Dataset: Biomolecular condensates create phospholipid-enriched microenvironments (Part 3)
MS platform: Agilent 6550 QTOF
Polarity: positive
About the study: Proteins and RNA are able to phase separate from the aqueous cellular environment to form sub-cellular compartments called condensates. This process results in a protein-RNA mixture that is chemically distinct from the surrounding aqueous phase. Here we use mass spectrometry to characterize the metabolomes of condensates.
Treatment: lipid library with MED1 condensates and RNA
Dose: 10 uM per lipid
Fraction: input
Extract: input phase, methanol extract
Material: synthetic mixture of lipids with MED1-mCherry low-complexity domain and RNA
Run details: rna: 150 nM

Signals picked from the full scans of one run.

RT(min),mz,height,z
13.28,194.118,6.0e4,-
13.67,321.130,1.7e5,-
13.96,398.075,1.9e5,-
13.96,370.045,4.9e4,-
13.97,399.072,8.3e5,1
14.15,433.281,4.5e4,-
14.17,141.114,1.4e6,1
14.17,450.308,3.9e4,-
14.17,85.076,3.3e4,-
14.19,531.200,3.7e4,-
14.42,371.076,6.6e4,-
14.58,162.112,5.6e4,-
14.68,147.113,3.7e4,-
14.78,258.111,1.7e6,1
14.78,336.088,2.0e5,1
14.78,362.084,4.3e4,-
15.05,189.087,1.6e5,-
15.71,221.117,5.4e4,-
15.78,118.123,5.4e4,-
15.84,307.115,1.1e7,1
15.84,292.114,2.3e5,-
15.84,237.112,6.2e4,-
15.84,310.202,4.9e4,-
15.84,385.091,4.4e4,-
15.91,174.076,5.3e4,-
16.50,629.153,4.4e4,1
16.57,351.152,2.3e5,-
16.59,315.081,6.5e6,-
16.64,352.155,3.5e4,-
16.65,316.084,6.1e5,1
16.72,365.167,1.3e5,1
16.73,329.097,3.3e6,1
16.85,314.097,2.0e5,-
16.88,651.135,3.8e4,1
16.93,343.112,9.2e4,1
16.97,368.255,8.8e4,-
17.00,412.282,4.6e4,-
17.05,367.094,1.1e5,1
17.15,351.228,1.0e5,1
17.36,346.010,1.7e5,1
17.45,367.992,8.3e4,1
17.48,389.974,5.7e4,1
17.79,147.113,5.2e4,-
17.84,338.066,3.3e4,-
17.88,226.988,3.2e4,-
17.89,64.015,1.0e5,1
17.93,381.026,8.0e4,-
17.93,403.008,3.4e4,-
17.96,186.996,4.5e5,1
17.96,268.999,4.3e5,1
17.98,351.002,7.4e4,1
17.98,433.005,3.3e4,-
17.99,104.993,5.4e5,-
17.99,337.063,2.7e5,-
18.09,359.044,1.5e5,1
18.39,351.078,3.5e4,-
18.79,335.233,3.9e4,-
19.13,412.282,3.6e4,-
19.18,343.112,1.2e5,-
19.41,314.096,2.1e5,-
19.43,329.097,3.9e6,-
19.51,330.100,4.5e5,1
19.76,315.081,7.2e6,1
19.99,293.169,2.4e5,-
20.41,294.206,3.5e4,-
20.69,293.099,5.4e6,-
20.85,294.102,5.7e5,-
21.02,295.103,1.1e5,-
21.27,352.155,1.4e5,-
21.37,351.152,1.0e6,-
21.56,365.168,5.8e5,-
22.01,366.170,8.7e4,-
22.46,160.061,7.3e4,-
22.95,318.939,6.5e4,-
23.05,327.999,3.7e4,-
23.07,313.984,1.2e5,-
23.58,174.076,6.5e4,-
23.60,309.119,2.6e5,-
23.71,292.114,3.5e5,-
23.71,321.130,2.4e5,-
23.75,308.118,1.5e6,-
23.85,307.115,1.3e7,-
23.88,236.096,5.0e4,-
23.98,235.093,4.7e5,-
23.98,249.108,4.6e4,-
24.11,322.133,3.7e4,-
24.64,352.154,5.7e4,-
24.79,351.152,3.8e5,-
24.95,315.081,2.3e6,1
25.17,343.111,5.6e4,-
25.24,369.241,3.4e4,-
25.52,117.114,3.4e4,-
25.58,383.254,1.0e5,1
25.62,170.129,1.3e6,1
25.62,111.091,7.4e4,-
25.62,184.145,4.8e4,-
25.63,265.177,8.4e4,1
25.63,156.114,7.8e4,-
25.63,115.123,6.9e4,-
25.63,178.123,5.0e4,1
25.63,369.010,4.5e4,-
25.63,236.165,3.7e4,-
25.65,102.128,6.1e6,1
25.65,104.107,4.8e5,1
25.65,155.129,2.5e5,-
25.65,88.112,1.3e5,1
25.65,116.143,5.6e4,-
25.65,461.359,3.6e4,-
25.65,176.140,3.2e4,1
25.67,157.170,4.6e5,1
25.67,46.064,4.5e4,-
25.67,148.114,4.3e4,-
25.68,59.060,4.3e5,-
25.68,331.054,3.3e5,1
25.70,365.167,5.0e5,1
25.70,351.151,2.4e5,1
25.70,369.239,3.7e4,-
25.72,345.070,2.4e5,1
25.72,645.126,3.2e4,1
26.79,294.206,5.3e4,-
